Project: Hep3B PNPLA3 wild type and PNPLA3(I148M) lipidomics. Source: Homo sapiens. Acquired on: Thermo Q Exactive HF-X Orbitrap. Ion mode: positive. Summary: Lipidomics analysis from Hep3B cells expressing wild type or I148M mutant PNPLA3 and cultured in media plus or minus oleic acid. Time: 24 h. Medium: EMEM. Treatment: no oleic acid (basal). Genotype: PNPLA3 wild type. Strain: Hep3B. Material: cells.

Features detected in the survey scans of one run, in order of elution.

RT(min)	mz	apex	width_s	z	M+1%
14.44	788.5292	4.0e6	20	1	56
14.44	809.6692	2.1e6	7	-	-
14.44	1558.2402	1.2e6	6	-	-
14.44	789.0153	1.0e6	10	1	61
14.44	830.5222	7.6e5	7	-	-
14.45	1576.2248	4.1e6	19	1	101
14.45	789.7041	2.7e6	23	-	-
14.45	778.5754	2.4e6	7	1	47
14.45	1602.2380	2.0e6	16	-	-
14.45	1550.2094	1.9e6	17	-	-
14.45	746.6495	1.8e6	5	-	-
14.45	1568.1633	1.2e6	5	-	-
14.45	936.6520	1.1e6	5	-	-
14.45	1579.2331	9.4e5	19	-	-
14.47	1337.8674	3.4e6	7	1	83
14.47	1354.8941	2.1e6	7	1	76
14.48	1359.8473	1.7e6	8	1	90
14.48	800.1076	9.2e5	26	-	-
14.48	788.1940	8.6e5	10	-	-
14.48	1610.2070	8.3e5	18	1	121
14.48	659.5974	7.9e5	10	-	-
14.48	681.5808	7.6e5	8	-	-
14.50	872.5660	8.2e5	15	-	-
14.51	1150.7823	5.7e6	7	1	66
14.51	892.6064	1.4e6	11	1	67
14.51	1598.2056	8.6e5	14	1	137
14.51	819.5918	8.6e5	16	-	-
14.53	788.7009	5.4e6	21	-	-
14.53	811.0994	1.3e6	11	-	-
14.53	879.5867	1.0e6	11	-	-
14.53	814.7084	5.7e5	12	-	-
14.53	817.6785	5.6e5	8	-	-
14.54	848.6154	1.8e6	10	1	69
14.54	788.7505	1.3e6	6	-	-
14.54	789.7283	1.2e6	12	-	-
14.54	808.0903	6.5e5	5	-	-
14.56	826.5721	4.6e6	28	1	52
14.56	1578.2332	2.0e6	19	-	-
14.56	794.6227	6.0e5	16	-	-
14.57	832.6542	3.0e6	20	-	-
14.57	878.5852	1.7e6	13	-	-
14.57	644.5969	6.2e5	6	-	-
14.59	796.1458	1.0e6	24	-	-
14.59	837.2360	1.0e6	12	1	40
14.59	946.5712	9.8e5	29	-	-
14.59	859.2498	7.5e5	10	-	-
14.59	1000.9018	7.0e5	187	-	-
14.62	565.5664	4.8e6	20	1	37
14.62	789.5332	1.4e6	12	-	-
14.62	1584.1920	9.7e5	9	1	104
14.62	766.5724	8.0e5	7	-	-
14.63	810.6332	6.4e5	10	-	-
14.65	782.6539	3.1e6	7	1	66
14.65	795.1319	1.9e6	8	-	-
14.65	804.6322	1.5e6	8	1	54
14.65	764.6393	9.2e5	6	1	56
14.65	818.5642	8.9e5	4	1	59
14.65	1120.7696	7.5e5	7	1	61
14.66	655.5650	1.2e6	7	1	52
14.66	688.5868	9.3e5	8	1	44
14.68	780.5525	8.4e5	58	-	-
14.68	707.5408	6.8e5	43	-	-
14.69	807.6346	6.1e6	14	1	48
14.69	1311.8505	2.9e6	7	1	71
14.69	1328.8770	1.5e6	7	1	68
14.69	662.5717	8.7e5	16	1	59
14.69	891.6658	5.6e5	18	-	-
14.70	1333.8325	1.2e6	7	1	66
14.72	844.6068	1.8e6	15	-	-
14.72	227.0702	1.4e6	310	-	-
14.73	838.6312	6.6e6	21	1	57
14.73	1251.8301	1.0e6	7	1	66
14.73	988.7304	8.9e5	10	-	-
14.73	809.6430	8.9e5	16	-	-
14.75	840.6463	6.0e6	35	1	55
14.76	1028.9167	8.9e5	21	-	-
14.76	795.1243	8.5e5	7	-	-
14.76	562.5561	7.8e5	10	1	47
14.76	568.5665	6.6e5	6	1	42
14.76	580.5657	6.6e5	10	1	55
14.78	707.4983	1.8e6	6	1	49
14.78	341.3049	9.1e5	7	-	-
14.78	845.6096	7.6e5	15	-	-
14.78	602.5478	7.3e5	7	-	-
14.78	1307.8565	6.0e5	6	1	84
14.80	686.5726	4.9e6	6	1	49
14.80	691.5273	3.3e6	6	1	50
14.80	989.7330	5.6e5	10	-	-
14.81	788.6613	2.0e6	11	-	-
14.85	723.6015	3.7e6	30	1	50
14.85	729.6609	2.0e6	25	1	41
14.85	1005.8552	1.1e6	32	1	81
14.85	708.6093	8.4e5	29	-	-
14.87	776.6160	4.3e6	25	1	52
14.87	745.6561	3.9e6	22	1	46
14.87	1027.9131	1.1e6	21	-	-
14.87	654.5797	9.1e5	5	1	49
14.87	632.5974	7.0e5	6	-	-
14.87	614.5864	5.7e5	7	1	49
14.89	1151.8137	3.0e6	7	1	64
